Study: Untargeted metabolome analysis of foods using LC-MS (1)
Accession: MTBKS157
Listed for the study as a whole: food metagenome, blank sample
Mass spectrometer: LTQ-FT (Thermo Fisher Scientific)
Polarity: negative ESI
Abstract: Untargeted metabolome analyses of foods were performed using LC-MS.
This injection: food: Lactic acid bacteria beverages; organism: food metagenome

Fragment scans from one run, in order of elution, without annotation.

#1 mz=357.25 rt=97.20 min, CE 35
156.91,36
185.27,21
187.09,34
201.03,23
215.16,36
229.13,32
241.09,17
243.22,54
255.00,29
257.21,39
259.27,25
263.35,37
269.32,23
271.27,92
273.30,43
283.09,20
285.25,47
297.17,28
299.39,41
309.39,15
311.24,25
315.27,18
321.35,29
323.36,44
325.52,21
339.27,999
340.75,26
341.36,240

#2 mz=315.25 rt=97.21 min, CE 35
151.83,27
152.96,19
186.35,13
187.58,21
201.04,12
230.97,31
241.40,12
247.04,20
253.38,999
255.23,54
256.19,17
271.11,84
281.37,27
287.37,20
293.35,12
297.25,683
297.88,40
299.14,77

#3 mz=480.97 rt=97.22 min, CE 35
169.08,95
183.08,151
212.99,223
215.13,142
230.88,152
258.08,170
281.08,316
281.99,130
297.90,102
327.40,163
331.15,495
338.68,124
365.19,102
383.37,116
390.54,109
392.76,274
418.53,283
419.50,512
434.83,477
435.70,331
436.77,251
437.45,270
444.91,97
449.40,526
462.47,695
463.45,999
464.54,138
478.63,165

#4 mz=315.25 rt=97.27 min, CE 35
128.81,11
131.95,12
132.86,11
145.95,13
152.11,14
195.24,27
209.14,12
215.28,10
221.08,17
237.21,15
241.11,56
253.35,793
255.08,31
269.39,36
271.11,126
279.10,29
281.37,22
283.19,15
287.51,28
297.20,999
298.15,32

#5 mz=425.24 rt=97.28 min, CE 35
138.82,71
156.98,87
170.93,101
190.12,68
207.30,69
213.42,114
261.27,84
272.23,48
277.45,134
281.60,53
289.06,154
301.19,72
323.72,67
331.05,95
337.01,62
339.15,46
341.39,203
343.33,56
361.44,57
365.24,247
371.41,92
381.33,517
389.44,150
405.18,49
406.57,294
407.46,999
408.10,260
408.85,110

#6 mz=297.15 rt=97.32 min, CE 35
170.87,12
182.98,471
184.06,100
185.14,19
197.02,38
198.14,45
211.98,21
213.23,11
223.22,13
225.22,94
226.16,35
233.31,24
234.49,14
235.21,29
237.20,27
239.19,24
240.25,18
251.20,43
253.25,999
261.90,48
269.07,16
278.57,51
279.24,552
281.28,24
297.24,38

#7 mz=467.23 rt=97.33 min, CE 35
213.02,14
421.26,16
422.68,23
431.45,14
438.48,16
449.37,999
450.35,310
451.37,24
452.43,21

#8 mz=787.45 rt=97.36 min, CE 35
397.42,19
411.36,12
426.29,13
440.38,26
442.37,16
454.23,126
455.43,105
456.32,999
457.35,548
505.23,16
535.31,11
569.40,20
624.62,19
629.45,11
653.60,18
741.65,13
748.63,33
749.43,44
750.57,123
751.53,84
768.64,10
769.46,15

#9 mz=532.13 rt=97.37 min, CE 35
242.11,28
242.83,215
243.89,131
244.89,45
257.86,63
266.98,41
279.07,38
285.00,165
299.02,29
326.96,54
341.13,61
354.95,51
369.11,49
383.15,58
397.12,64
435.14,29
436.49,37
439.33,72
479.30,33
483.36,55
485.46,47
487.47,40
494.33,92
496.19,999
497.12,315
513.22,112
514.30,233
515.12,119

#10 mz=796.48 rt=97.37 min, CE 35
271.12,67
276.98,40
313.30,113
430.35,36
439.54,46
453.14,49
454.24,771
468.20,999
497.64,37
513.39,227
518.55,151
524.44,48
548.60,69
579.13,49
589.85,36
601.43,52
644.12,55
655.53,121
710.06,80
712.21,71
751.55,629
752.44,278
753.67,270
762.58,767
771.14,109
779.65,68
781.71,139
783.12,95

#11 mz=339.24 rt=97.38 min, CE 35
129.09,19
169.57,19
170.17,32
179.85,14
182.99,999
183.98,108
197.03,73
198.11,47
213.18,16
225.03,34
239.13,31
245.28,22
255.34,14
269.14,17
271.31,199
275.37,40
276.59,47
277.48,18
279.54,27
295.15,87
296.04,15
298.04,16
303.26,24
311.18,71
321.31,930
322.35,61
323.28,82
339.37,85

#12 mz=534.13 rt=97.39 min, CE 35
244.01,319
244.96,128
245.88,139
258.09,127
279.35,93
283.40,98
287.24,95
300.09,93
330.44,78
342.20,124
369.11,83
439.51,89
445.60,92
448.48,77
461.40,133
469.67,95
483.22,193
487.11,80
496.28,718
497.42,999
498.22,539
499.09,116
499.74,142
501.62,101
515.41,564
516.29,452
517.49,409
518.57,115

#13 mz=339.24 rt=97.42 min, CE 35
157.16,15
169.99,35
182.99,678
183.99,191
185.00,23
189.21,21
197.01,108
198.02,27
211.93,35
225.08,24
239.08,18
245.31,67
255.27,25
267.18,23
269.27,14
271.25,228
275.39,76
278.94,33
281.61,14
295.26,161
296.29,18
301.29,15
303.25,42
306.45,16
311.18,54
321.28,999
323.13,139
339.15,38

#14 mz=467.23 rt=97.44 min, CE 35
403.22,15
421.67,13
423.11,19
423.80,12
449.30,999
450.37,272
451.50,25

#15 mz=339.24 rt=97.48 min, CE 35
115.03,30
129.18,18
159.03,18
170.01,66
170.90,21
183.06,893
183.93,181
197.01,60
213.03,23
219.21,25
225.28,23
239.33,34
243.89,20
245.21,26
254.88,32
269.23,27
271.21,94
275.32,68
277.45,20
278.96,24
295.22,113
295.97,24
297.30,22
303.30,28
311.17,132
321.24,999
323.29,145
339.36,75

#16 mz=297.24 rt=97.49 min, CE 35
170.10,22
183.01,431
184.05,67
197.06,95
198.07,67
199.25,11
212.05,33
225.19,68
225.90,17
226.62,14
233.29,10
235.22,12
237.05,24
239.18,22
251.28,12
253.36,999
254.44,10
255.31,11
261.80,118
269.51,10
279.26,660
280.16,15
281.16,19
297.29,65

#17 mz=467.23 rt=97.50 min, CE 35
403.47,12
405.67,17
423.30,23
431.27,25
449.31,999
450.34,273
451.43,48
452.49,18

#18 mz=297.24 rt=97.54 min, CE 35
99.18,11
123.07,17
169.80,35
183.05,576
183.98,155
191.33,11
197.25,34
198.17,18
207.99,14
213.32,10
225.29,84
226.09,21
227.23,26
233.25,35
237.30,23
239.09,32
253.25,999
255.33,11
261.12,17
261.88,79
279.35,695
281.15,19
297.27,59

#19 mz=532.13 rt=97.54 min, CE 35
243.01,96
244.02,139
257.99,91
285.00,186
285.89,29
299.34,27
312.97,56
327.16,154
341.29,45
354.84,53
356.22,30
370.31,28
383.27,47
397.02,35
411.22,42
448.32,43
453.59,33
471.05,71
481.31,36
485.81,38
487.54,33
494.24,152
495.27,111
496.23,999
497.25,215
513.54,145
514.27,332
515.21,183

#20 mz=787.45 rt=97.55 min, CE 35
325.31,19
441.52,99
442.56,11
454.28,51
456.22,999
457.30,256
465.62,47
504.19,32
560.40,16
581.31,18
655.66,23
724.25,21
732.97,13
741.84,60
743.12,37
748.68,48
749.52,42
750.59,38
751.53,100
769.55,83
787.81,17

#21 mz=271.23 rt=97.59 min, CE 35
80.91,88
92.94,29
130.02,58
180.75,24
200.87,75
209.33,293
211.11,31
213.26,110
215.13,117
225.35,838
227.15,651
229.15,366
233.20,59
234.90,77
239.02,164
241.51,137
243.34,128
244.02,34
253.26,999
253.94,52
255.14,244
256.37,109

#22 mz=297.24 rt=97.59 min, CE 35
182.97,423
184.00,96
197.03,19
198.08,34
211.33,13
213.08,15
222.92,16
225.32,40
237.01,25
253.36,999
254.41,20
256.91,11
261.90,34
269.05,17
278.52,22
279.22,535
279.97,24
297.29,60

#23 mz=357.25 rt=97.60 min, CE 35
187.26,23
199.05,26
201.14,26
215.13,93
227.05,26
229.05,48
231.23,18
245.31,23
259.41,22
263.55,14
271.24,25
273.01,19
285.17,75
294.98,45
297.17,25
299.44,27
301.04,37
311.06,19
312.59,60
313.35,48
315.48,18
320.27,13
321.44,13
322.06,29
323.36,46
339.36,999
340.24,20
341.27,226

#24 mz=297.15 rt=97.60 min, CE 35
170.11,19
181.21,15
182.97,439
183.93,81
184.92,19
195.88,13
197.03,30
198.06,40
210.81,13
213.23,14
225.20,120
227.18,20
233.40,40
235.19,17
237.03,25
239.20,14
240.20,11
251.56,26
253.37,999
254.33,10
261.01,28
261.89,64
267.43,12
268.19,10
269.25,18
279.23,595
279.95,26
297.27,32

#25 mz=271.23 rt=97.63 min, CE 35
80.84,15
96.89,10
108.95,19
111.11,11
165.29,12
185.19,67
187.23,13
197.04,41
198.10,19
209.21,183
211.13,193
213.22,52
225.30,609
226.88,346
227.55,12
235.37,106
238.76,30
241.40,37
242.41,17
243.16,39
250.09,40
251.42,88
252.14,34
253.17,999
255.21,122
256.11,12
256.76,23

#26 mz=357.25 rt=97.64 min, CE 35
172.87,16
185.12,20
189.20,17
198.95,40
201.16,28
215.20,73
217.16,28
229.15,53
241.29,32
243.33,17
257.35,29
258.99,17
263.21,55
271.33,29
273.31,31
285.23,48
297.23,59
299.28,74
301.29,40
311.21,45
312.27,29
313.42,77
315.31,36
321.32,26
323.34,56
339.27,999
340.27,32
341.35,311

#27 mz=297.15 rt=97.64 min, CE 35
182.99,409
183.96,55
197.07,39
198.12,49
212.39,15
213.13,15
225.16,94
233.08,35
234.12,12
235.45,18
237.17,40
239.09,11
240.14,11
251.12,26
253.29,999
254.23,17
261.90,34
267.20,20
277.98,13
279.30,557
281.28,27
297.32,52

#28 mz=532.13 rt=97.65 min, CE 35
187.07,22
242.84,141
243.85,58
257.89,88
260.29,20
285.07,70
286.00,27
305.74,20
323.14,34
325.34,23
341.15,53
355.19,83
383.26,22
384.48,21
441.52,22
454.02,82
463.71,22
479.39,62
482.42,41
487.39,45
488.31,63
494.19,39
495.60,201
496.32,999
497.31,259
513.39,301
514.24,114
515.23,25

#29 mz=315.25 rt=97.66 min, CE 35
129.14,11
174.92,13
178.96,13
197.42,11
209.12,15
220.95,26
225.20,14
226.96,18
233.40,16
241.22,21
247.21,16
253.31,808
255.45,41
256.93,14
269.15,13
271.32,80
279.37,50
283.22,19
288.27,13
297.28,999

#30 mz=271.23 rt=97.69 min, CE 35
92.87,22
97.06,19
142.81,25
165.12,47
180.89,57
191.09,102
196.85,94
209.01,59
211.35,130
213.01,80
225.23,761
227.11,381
229.25,104
234.04,64
235.07,122
243.56,22
251.21,50
253.24,999
254.06,44
255.08,218
255.75,22
